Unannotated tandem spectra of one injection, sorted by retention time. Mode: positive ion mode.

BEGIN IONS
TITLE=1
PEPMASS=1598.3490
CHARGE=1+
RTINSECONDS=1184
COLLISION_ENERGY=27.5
519.447 106
541.425 189
542.429 104
797.662 779
798.671 676
815.674 112
823.681 956
824.686 999
841.866 96
1087.840 111
END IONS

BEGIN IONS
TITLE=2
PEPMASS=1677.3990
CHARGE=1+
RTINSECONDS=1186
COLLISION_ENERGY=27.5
547.474 128
569.454 194
595.471 136
621.487 186
823.682 320
824.680 230
849.696 999
850.700 716
875.714 491
876.716 447
END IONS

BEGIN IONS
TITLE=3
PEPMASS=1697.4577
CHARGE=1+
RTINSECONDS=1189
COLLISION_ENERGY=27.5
123.117 139
263.238 282
547.474 716
548.478 237
571.477 134
573.492 759
574.493 267
599.506 999
600.510 349
601.522 121
END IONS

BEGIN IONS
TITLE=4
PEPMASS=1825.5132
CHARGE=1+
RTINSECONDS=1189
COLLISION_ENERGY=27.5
131.085 97
161.132 110
175.148 98
203.180 101
263.238 127
337.274 334
599.506 999
623.503 132
625.523 244
649.526 156
END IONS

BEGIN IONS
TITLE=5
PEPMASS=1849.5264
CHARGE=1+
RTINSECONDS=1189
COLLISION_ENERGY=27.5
133.101 327
203.180 255
337.274 323
573.491 220
599.500 900
600.510 277
622.494 261
649.521 279
901.733 658
902.726 999
END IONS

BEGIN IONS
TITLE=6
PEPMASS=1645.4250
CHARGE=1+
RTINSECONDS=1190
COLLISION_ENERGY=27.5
135.398 462
181.364 518
195.472 573
202.446 572
207.844 500
219.319 488
459.306 710
528.925 811
547.474 863
573.491 999
END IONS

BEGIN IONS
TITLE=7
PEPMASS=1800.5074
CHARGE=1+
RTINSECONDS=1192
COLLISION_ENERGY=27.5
135.117 87
203.180 111
263.238 122
337.276 79
339.290 118
573.489 241
574.498 90
599.505 999
600.509 312
623.508 85
END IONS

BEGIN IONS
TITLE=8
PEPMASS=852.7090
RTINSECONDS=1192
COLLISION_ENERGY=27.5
98.048 326
219.858 289
260.881 282
770.309 337
852.698 999
END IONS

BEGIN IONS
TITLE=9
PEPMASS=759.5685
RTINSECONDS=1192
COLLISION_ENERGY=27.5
91.952 383
133.026 95
139.176 89
157.052 101
184.074 999
408.200 104
END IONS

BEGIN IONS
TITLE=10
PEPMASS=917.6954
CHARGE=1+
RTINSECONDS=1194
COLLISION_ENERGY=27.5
91.950 999
605.051 250
665.956 294
849.692 360
866.982 296
END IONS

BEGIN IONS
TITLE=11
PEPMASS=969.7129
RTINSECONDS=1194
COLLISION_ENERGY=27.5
81.070 31
91.951 65
95.086 34
109.102 24
123.117 21
184.074 37
303.229 28
599.505 156
621.488 298
901.728 999
END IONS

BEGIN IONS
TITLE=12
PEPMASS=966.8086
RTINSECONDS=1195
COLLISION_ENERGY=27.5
67.055 360
88.051 348
88.076 999
91.949 797
91.955 486
95.086 439
135.117 355
203.926 393
603.539 850
791.436 405
END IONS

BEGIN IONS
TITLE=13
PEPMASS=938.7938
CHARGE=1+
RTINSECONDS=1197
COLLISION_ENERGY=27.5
71.994 200
91.953 999
92.944 207
133.838 222
339.925 271
394.235 271
555.704 257
832.488 254
END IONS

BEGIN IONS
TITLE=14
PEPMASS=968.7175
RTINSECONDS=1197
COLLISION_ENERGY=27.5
88.076 315
91.950 999
91.956 448
95.086 398
127.107 258
854.749 303
905.403 348
END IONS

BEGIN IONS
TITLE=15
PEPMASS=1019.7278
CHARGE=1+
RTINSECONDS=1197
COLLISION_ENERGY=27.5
81.070 45
91.951 104
203.181 41
327.232 52
339.292 46
647.505 282
669.482 57
671.498 68
915.924 54
951.744 999
END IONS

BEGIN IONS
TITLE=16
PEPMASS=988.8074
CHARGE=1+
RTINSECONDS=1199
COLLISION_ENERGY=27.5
91.953 999
213.894 206
372.876 335
430.299 219
596.313 229
832.077 216
903.724 259
END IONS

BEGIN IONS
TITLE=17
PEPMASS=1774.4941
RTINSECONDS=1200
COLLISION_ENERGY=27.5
135.117 212
243.212 214
475.054 251
575.108 239
575.501 999
576.510 273
598.038 243
599.504 629
742.139 268
935.524 285
END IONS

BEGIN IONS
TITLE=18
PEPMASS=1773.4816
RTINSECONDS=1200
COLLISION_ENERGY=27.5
146.986 234
197.888 254
201.449 269
205.279 257
259.203 260
360.752 304
575.509 999
599.510 467
911.736 396
1069.578 488
END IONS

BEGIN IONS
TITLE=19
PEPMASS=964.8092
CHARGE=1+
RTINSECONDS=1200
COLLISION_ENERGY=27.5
91.951 999
143.171 177
176.956 164
415.964 215
565.360 197
END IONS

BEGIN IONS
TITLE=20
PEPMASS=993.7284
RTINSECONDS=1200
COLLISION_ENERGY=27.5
91.948 380
91.954 652
113.032 183
629.128 245
667.504 204
702.060 193
925.738 999
952.205 186
END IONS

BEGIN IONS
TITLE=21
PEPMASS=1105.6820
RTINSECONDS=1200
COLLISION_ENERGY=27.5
90.977 999
91.952 359
158.964 810
226.952 227
249.005 95
324.131 94
419.824 107
422.171 86
519.000 106
665.083 110
END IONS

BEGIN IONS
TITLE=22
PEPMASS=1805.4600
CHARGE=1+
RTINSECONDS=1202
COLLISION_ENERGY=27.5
621.487 142
647.503 324
669.492 140
875.712 456
876.718 220
901.729 286
925.727 442
926.732 210
951.744 999
952.748 513
END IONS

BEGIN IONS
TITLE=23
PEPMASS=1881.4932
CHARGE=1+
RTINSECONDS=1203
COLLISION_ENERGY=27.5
327.231 37
339.291 46
621.486 36
625.522 57
647.502 284
648.506 76
669.488 105
951.548 34
951.745 999
952.746 502
END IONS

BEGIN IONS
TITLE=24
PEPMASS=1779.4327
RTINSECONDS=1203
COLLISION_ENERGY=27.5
600.512 203
601.515 147
621.491 127
875.712 453
876.723 182
901.726 158
925.731 999
926.738 656
951.742 277
952.744 126
END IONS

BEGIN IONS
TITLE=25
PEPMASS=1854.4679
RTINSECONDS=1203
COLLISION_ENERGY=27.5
337.275 144
339.289 229
599.504 174
625.523 254
626.526 259
647.509 275
669.486 190
925.730 999
951.743 972
1178.323 125
END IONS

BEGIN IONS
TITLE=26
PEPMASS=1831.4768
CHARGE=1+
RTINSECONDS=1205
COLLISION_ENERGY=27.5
621.484 105
647.502 307
648.507 115
669.488 93
901.728 510
902.730 275
925.727 104
951.744 999
952.747 479
977.746 90
END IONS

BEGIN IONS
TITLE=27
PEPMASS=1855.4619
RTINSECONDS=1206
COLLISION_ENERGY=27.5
197.406 140
554.550 139
599.508 190
647.510 316
669.484 260
925.734 775
926.735 307
951.744 999
952.753 378
1843.661 202
END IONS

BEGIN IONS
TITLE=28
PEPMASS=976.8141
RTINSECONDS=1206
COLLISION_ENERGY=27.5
68.058 363
69.071 410
81.070 999
83.086 540
91.949 941
91.955 929
95.086 624
284.772 416
677.709 373
771.613 385
END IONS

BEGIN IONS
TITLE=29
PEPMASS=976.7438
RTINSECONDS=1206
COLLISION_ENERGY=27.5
68.058 190
81.070 377
91.055 220
91.949 473
91.955 318
93.070 242
95.086 374
360.693 201
876.185 281
976.745 999
END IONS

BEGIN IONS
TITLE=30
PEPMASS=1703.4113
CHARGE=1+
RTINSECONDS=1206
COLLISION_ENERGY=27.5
241.786 229
261.788 182
313.739 218
471.888 318
556.908 280
849.701 574
850.702 482
875.715 999
876.723 639
1313.128 298
END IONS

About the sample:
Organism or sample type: Mus musculus
Mass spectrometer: Thermo Q Exactive Orbitrap
Study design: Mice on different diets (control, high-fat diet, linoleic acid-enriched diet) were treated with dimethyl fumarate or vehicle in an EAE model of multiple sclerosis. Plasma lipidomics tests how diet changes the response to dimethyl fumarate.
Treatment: vehicle
Material: blood plasma
Medium: high-fat diet
Sample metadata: diet: HFD; chromatography: Reversed phase; Thermo Acclaim C30 (150 x 2.1mm,3um)
Study: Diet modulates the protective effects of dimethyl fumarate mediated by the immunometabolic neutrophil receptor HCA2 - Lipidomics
